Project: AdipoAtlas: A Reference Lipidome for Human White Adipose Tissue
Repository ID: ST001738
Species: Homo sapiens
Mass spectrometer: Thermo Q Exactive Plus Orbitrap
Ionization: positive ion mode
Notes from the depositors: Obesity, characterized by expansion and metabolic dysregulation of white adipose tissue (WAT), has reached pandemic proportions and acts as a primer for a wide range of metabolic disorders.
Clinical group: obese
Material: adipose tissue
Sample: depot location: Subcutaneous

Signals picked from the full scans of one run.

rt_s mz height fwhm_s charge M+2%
313 634.452 7.2e5 13 - -
314 678.478 5.7e5 12 1 -
315 358.259 7.1e5 10 1 -
315 394.316 4.7e6 10 1 3
315 380.241 5.8e5 10 - -
317 227.200 3.1e6 11 1 -
317 333.263 2.1e6 10 1 -
317 355.245 5.8e5 10 1 -
317 350.290 4.5e6 10 1 2
318 289.237 2.8e6 9 1 -
318 311.219 2.7e6 9 1 -
318 590.426 8.4e5 13 1 -
318 380.337 5.9e5 26 - -
319 306.264 1.2e6 9 1 -
319 214.085 7.4e5 15 - -
320 272.258 9.9e5 10 1 -
320 228.232 6.7e5 12 - -
321 502.374 1.1e6 12 1 7
321 546.400 1.0e6 13 - -
322 220.935 8.5e5 156 - -
322 324.253 2.0e6 9 - -
323 214.095 6.0e5 9 - -
324 458.348 1.0e6 12 1 -
325 261.242 2.2e6 9 - -
325 271.206 1.4e6 9 1 -
325 278.269 8.5e5 10 1 -
327 214.084 7.8e5 9 - -
328 370.295 1.2e6 13 1 -
328 414.321 1.0e6 13 1 -
328 326.269 8.5e5 11 - -
328 394.256 8.1e5 9 - -
329 372.274 2.0e6 9 1 -
329 172.097 1.2e6 9 - -
329 214.095 7.5e5 8 - -
331 214.084 8.1e5 17 - -
331 278.248 7.4e5 10 1 -
333 755.495 6.1e5 18 1 -
334 539.025 5.8e5 19 1 -
335 100.076 5.6e6 11 - -
335 102.092 2.9e6 42 - -
336 214.095 6.5e5 5 - -
337 310.274 2.4e6 10 1 2
337 733.482 6.8e5 22 - -
337 351.270 6.5e5 10 - -
338 366.241 5.8e5 9 1 -
339 350.267 3.1e6 10 - -
339 711.468 7.3e5 22 2 -
339 284.331 6.1e5 11 1 -
339 689.957 6.1e5 20 - -
341 689.455 8.3e5 19 1 -
342 216.085 6.0e6 53 - -
342 214.085 8.8e5 12 - -
343 667.442 7.7e5 20 - -
343 100.076 5.4e6 6 - -
343 326.378 1.9e6 11 1 3
343 164.921 6.4e5 186 - -
344 214.095 7.9e5 9 - -
345 645.429 6.5e5 21 1 -
346 228.232 1.0e6 11 1 -
347 141.000 3.2e6 47 - -
347 118.065 2.2e6 65 - -
347 214.095 7.1e5 12 - -
347 105.954 6.3e5 299 - -
349 199.189 1.6e6 80 1 -
349 304.300 1.6e6 12 1 -
349 311.294 8.2e5 10 - -
349 299.350 6.7e5 12 - -
350 496.340 5.5e6 14 1 4
351 100.076 5.5e6 4 - -
351 298.347 3.2e6 12 - -
351 546.356 8.1e5 13 - -
352 518.322 5.9e5 13 1 -
355 214.085 8.9e5 23 - -
356 149.023 1.5e6 9 - -
356 482.405 8.3e5 25 - -
357 102.092 2.5e6 4 - -
358 100.076 6.0e6 3 - -
358 526.432 6.0e5 29 1 -
359 214.085 8.1e5 18 - -
360 220.935 8.6e5 24 - -
360 422.311 6.0e5 9 - -
362 289.253 1.4e6 9 1 -
362 329.245 9.1e5 9 1 -
364 438.379 1.0e6 27 - -
364 400.342 2.6e6 11 1 -
364 289.274 1.6e6 52 - -
365 228.232 1.3e6 10 1 -
365 214.084 6.8e5 7 - -
366 394.353 1.0e6 30 - -
367 402.358 2.3e6 10 - -
367 378.285 6.9e5 8 1 -
369 551.381 8.0e5 14 1 -
369 556.442 6.6e5 9 1 -
370 102.092 2.8e6 19 - -
371 149.023 1.5e6 17 - -
371 275.258 7.5e5 16 - -
372 308.258 9.0e5 9 - -
372 512.416 8.9e5 10 1 -
372 372.347 7.3e5 10 1 -
372 100.076 5.3e6 3 - -
373 214.085 8.4e5 11 - -
373 159.011 7.3e5 127 - -
373 273.221 6.7e5 14 - -
374 350.326 1.2e6 46 - -
374 184.073 7.1e5 20 - -
376 333.300 5.9e5 32 - -
376 468.390 1.6e6 9 1 4
376 519.325 1.3e6 11 - -
376 114.092 1.1e6 18 - -
376 586.309 8.5e5 13 - -
377 306.300 1.3e6 54 - -
377 534.296 6.0e5 11 1 -
377 214.084 8.3e5 8 - -
378 526.359 7.4e5 10 2 -
379 518.322 5.2e6 12 - -
379 352.282 3.2e6 10 - -
379 424.363 2.3e6 9 - -
380 102.092 2.8e6 5 - -
380 214.095 7.9e5 31 - -
380 353.285 6.8e5 10 1 -
381 330.300 3.5e6 10 1 2
381 504.345 1.0e6 10 2 -
382 426.358 3.4e6 12 1 4
382 380.337 3.1e6 9 - -
382 125.986 1.2e6 13 - -
382 366.261 5.6e5 10 1 -
383 199.189 1.6e6 51 - -
383 482.332 1.1e6 11 2 -
383 363.310 9.6e5 9 1 -
383 102.092 2.8e6 6 - -
384 149.023 1.4e6 8 - -
384 114.092 1.1e6 12 - -
384 146.980 4.5e6 136 - -
384 381.340 7.4e5 9 - -
385 460.319 1.0e6 10 2 -
385 214.084 9.0e5 8 - -
386 336.311 3.7e6 9 1 2
386 325.235 9.6e5 7 1 -
386 319.284 2.3e6 9 1 7
386 125.986 1.3e6 6 - -
386 336.326 6.4e5 9 1 -
387 149.023 1.3e6 6 - -
388 379.238 8.9e5 8 1 -
388 102.092 3.2e6 3 - -
388 438.306 7.2e5 9 2 -
388 411.056 5.8e5 8 1 59
388 484.348 5.8e5 8 2 -
389 292.284 3.0e6 9 1 -
389 462.335 6.5e5 11 - -
389 214.085 8.3e5 18 - -
390 159.011 7.2e5 15 - -
390 159.030 6.0e5 99 - -
391 125.986 1.1e6 3 - -
391 214.094 6.3e5 4 - -
392 619.369 1.1e6 12 - -
393 439.303 8.0e5 10 1 -
394 440.322 6.6e5 10 2 -
394 528.393 2.9e6 12 - -
394 358.295 9.8e5 10 1 -
394 567.355 7.7e5 11 - -
394 380.277 6.3e5 10 1 -
395 141.000 3.3e6 40 - -
396 544.337 1.7e6 11 1 -
396 531.274 1.7e6 10 1 10
397 214.084 7.4e5 9 - -
398 548.301 1.3e6 11 1 7
399 125.986 1.2e6 10 1 -
400 114.092 1.1e6 13 - -
400 350.241 5.8e5 11 1 -
402 349.237 2.6e6 9 - -
402 102.092 2.5e6 4 - -
402 364.282 2.0e6 9 - -
402 366.264 1.4e6 9 1 -
402 371.219 1.1e6 10 1 -
402 360.362 9.3e5 11 1 -
402 352.321 7.8e5 11 - -
402 487.352 7.4e5 11 - -
402 730.531 6.0e5 10 1 12
402 287.237 1.8e6 10 1 3
402 324.290 1.5e6 9 1 -
403 214.085 6.2e5 7 - -
404 263.237 5.8e5 9 1 -
405 141.000 3.2e6 14 - -
405 302.245 8.8e5 8 1 -
405 118.065 2.3e6 42 - -
406 125.986 1.2e6 9 - -
407 351.251 1.0e6 9 1 -
407 686.505 6.3e5 11 - -
408 149.023 1.4e6 22 - -
409 114.092 1.1e6 4 - -
409 642.479 6.8e5 10 - -
411 100.076 5.5e6 3 - -
411 102.092 2.5e6 6 - -
412 100.076 5.5e6 2 - -
412 255.232 6.6e5 11 - -
413 125.986 1.3e6 54 - -
413 214.084 8.4e5 9 - -
414 100.076 5.7e6 2 - -
414 114.092 1.2e6 18 - -
414 598.452 8.9e5 10 1 8
416 100.076 5.6e6 4 - -
417 171.138 2.9e6 9 1 -
417 403.305 1.2e6 8 1 -
418 105.954 6.1e5 49 - -
418 149.023 1.4e6 11 - -
418 554.426 9.7e5 10 1 9
419 220.935 9.3e5 15 - -
420 214.084 9.5e5 9 - -
422 510.400 1.3e6 9 1 -
422 214.095 7.7e5 4 1 -
422 480.345 4.4e6 18 1 4
422 401.266 6.9e5 8 1 -
423 424.263 7.1e5 9 1 -
425 100.076 5.5e6 3 - -
426 466.374 1.6e6 9 1 5
427 380.277 9.1e5 9 1 -
427 214.084 8.8e5 10 - -
427 340.285 7.0e5 10 1 -
428 226.951 1.6e6 223 - -
430 440.410 2.3e6 10 1 5
431 422.348 2.0e6 9 1 -
432 214.084 1.0e6 5 - -
433 214.095 1.0e6 14 - -
434 401.341 9.2e5 9 1 -
434 255.232 7.3e5 14 - -
435 378.321 2.2e6 9 1 -
435 482.361 1.2e6 19 - -
435 158.154 6.6e5 315 - -
435 361.295 6.6e5 9 1 -
437 100.076 6.0e6 10 - -
438 214.084 9.4e5 10 - -
439 141.000 3.3e6 43 - -
439 118.065 2.2e6 60 - -
439 214.095 9.7e5 8 - -
439 393.240 6.8e5 8 1 -
440 377.266 2.6e6 9 1 3
440 317.269 1.0e6 9 1 -
440 270.279 1.4e6 10 - -
440 339.251 1.3e6 9 1 -
440 485.360 6.2e5 9 - -
441 506.361 8.7e5 18 - -
441 334.295 6.6e5 9 - -
442 400.306 9.4e5 9 1 -
444 199.189 1.5e6 27 1 -
444 149.023 1.4e6 8 - -
444 679.418 4.6e6 9 1 11
444 695.392 3.8e6 9 1 8
444 674.462 3.5e6 9 1 11
444 102.092 3.4e6 41 - -
445 466.426 6.1e5 10 1 -
446 214.095 8.5e5 7 1 -
448 214.084 1.0e6 8 - -
450 220.935 9.0e5 43 - -
453 322.272 9.6e5 9 1 -
453 300.290 2.4e6 10 1 -
453 508.376 8.5e5 19 1 -
453 289.274 6.5e5 10 1 30
454 164.921 7.0e5 68 - -
456 100.076 5.4e6 3 - -
456 214.084 1.0e6 14 - -
457 269.226 2.5e6 8 1 -
457 214.095 9.2e5 19 - -
458 216.923 6.0e5 113 - -
461 226.951 1.7e6 38 - -
464 214.084 1.1e6 9 - -
465 141.000 3.5e6 20 - -
465 149.023 1.4e6 14 - -
465 159.030 6.5e5 27 - -
466 167.013 7.7e5 157 - -
467 146.980 4.8e6 93 - -
468 158.154 6.4e5 43 - -
468 125.986 1.2e6 5 - -
469 102.092 3.1e6 10 - -
469 223.096 6.7e5 93 - -
472 220.935 9.4e5 37 - -
472 214.085 8.8e5 13 - -
473 100.076 5.4e6 4 - -
474 326.305 1.2e6 11 1 -
475 199.189 1.4e6 5 - -
475 354.337 8.3e5 17 - -
476 125.986 1.3e6 8 - -
476 149.023 1.5e6 7 - -
476 214.084 1.0e6 12 - -
476 382.293 9.2e5 9 1 -
477 214.095 9.2e5 13 - -
477 360.311 8.7e5 9 1 -
477 164.013 6.6e5 79 - -
480 118.065 2.3e6 13 - -
480 114.092 1.2e6 41 - -
481 100.076 5.6e6 3 - -
482 214.095 7.1e5 10 - -
483 114.092 1.2e6 3 - -
483 100.076 6.0e6 17 - -
484 716.473 2.3e6 8 1 -
484 721.428 1.8e6 8 1 12
484 737.402 1.3e6 9 1 14
485 102.092 3.2e6 20 - -
485 524.371 2.2e6 15 1 5
485 430.389 2.2e6 10 1 5
485 428.373 7.3e5 10 1 -
485 214.085 9.1e5 16 - -
487 125.986 1.3e6 21 1 -
488 496.348 6.0e5 8 2 -
488 262.166 1.5e6 9 1 10
489 226.951 1.5e6 13 - -
489 114.092 1.1e6 6 - -
490 214.084 1.1e6 8 - -
490 400.379 8.1e5 11 1 -
492 394.293 3.3e6 9 1 3
492 354.300 2.6e6 9 1 5
492 504.441 2.5e6 10 1 6
494 141.000 3.5e6 24 - -
494 149.023 1.5e6 22 - -
494 214.095 1.0e6 13 - -
496 103.956 1.5e6 133 - -
496 349.211 6.0e5 9 - -
497 102.092 2.8e6 10 - -
497 100.076 5.7e6 7 - -
500 114.092 1.1e6 3 - -
501 452.395 7.5e5 9 1 -
501 583.415 6.8e5 8 1 10
502 141.000 3.3e6 4 - -
502 149.023 1.4e6 5 - -
502 214.095 8.1e5 7 - -
502 226.951 1.8e6 16 - -
503 114.092 1.1e6 3 - -
503 220.935 9.3e5 4 - -
503 214.085 8.9e5 7 - -
504 118.065 2.3e6 16 - -
504 214.084 1.0e6 11 - -
504 395.277 5.7e5 10 1 -
504 288.922 1.4e6 115 1 -
507 220.935 9.8e5 4 - -
507 114.092 1.1e6 4 - -
507 408.368 9.9e5 8 1 -
509 114.092 1.2e6 4 - -
511 102.092 3.2e6 7 - -
511 104.107 3.0e6 13 1 -
511 149.023 1.5e6 8 - -
511 214.095 9.5e5 10 - -
514 103.956 1.4e6 6 - -
514 364.342 1.3e6 10 1 -
514 546.353 2.8e6 9 1 -
514 149.023 1.4e6 3 - -
514 114.092 1.2e6 4 - -
515 393.199 1.1e6 11 1 -
515 325.211 8.1e5 8 1 -
515 141.000 3.5e6 21 - -
515 118.065 2.2e6 10 - -
515 387.182 7.3e5 12 - -
516 149.023 1.6e6 3 - -
516 214.085 1.2e6 9 - -
517 102.092 3.0e6 7 - -
517 125.986 1.2e6 5 - -
518 118.065 2.3e6 5 - -
518 214.095 8.1e5 9 - -
519 320.316 1.3e6 10 - -
519 125.986 1.1e6 2 - -
519 214.084 9.4e5 12 - -
521 303.289 1.8e6 9 - -
521 149.023 1.4e6 4 - -
521 214.095 9.3e5 16 - -
521 308.295 6.8e5 10 1 -
522 125.986 1.1e6 3 1 -
522 104.107 3.0e6 10 - -
522 282.279 1.6e6 11 1 -
522 114.092 1.2e6 5 - -
523 102.092 2.9e6 6 - -
523 506.457 2.3e6 10 1 6
523 220.934 7.4e5 5 - -
523 103.956 1.4e6 20 - -
524 125.986 1.2e6 5 - -
524 100.076 5.9e6 5 - -
524 114.092 1.2e6 3 - -
524 758.483 1.1e6 9 - -
525 386.326 3.2e6 9 1 2
525 214.085 9.3e5 12 - -
525 363.253 7.4e5 19 1 -
525 105.954 7.0e5 115 - -
526 226.951 1.7e6 13 - -
527 102.092 3.1e6 3 - -
529 357.300 2.0e6 10 1 -
529 374.326 1.7e6 9 1 -
529 149.023 1.6e6 8 - -
529 102.092 2.8e6 3 - -
530 228.196 9.9e5 9 1 -
531 101.080 5.9e5 151 - -
531 125.986 1.1e6 5 - -
532 141.000 3.5e6 9 - -
532 395.256 2.0e6 12 1 -
532 214.085 1.1e6 9 - -
532 158.154 6.7e5 8 - -
534 125.986 1.2e6 16 - -
535 102.092 3.7e6 7 - -
535 214.095 9.4e5 7 - -
536 220.935 8.0e5 14 - -
537 118.065 2.2e6 20 - -
538 149.023 1.4e6 5 - -
538 159.030 7.1e5 36 - -
540 102.092 2.5e6 3 - -
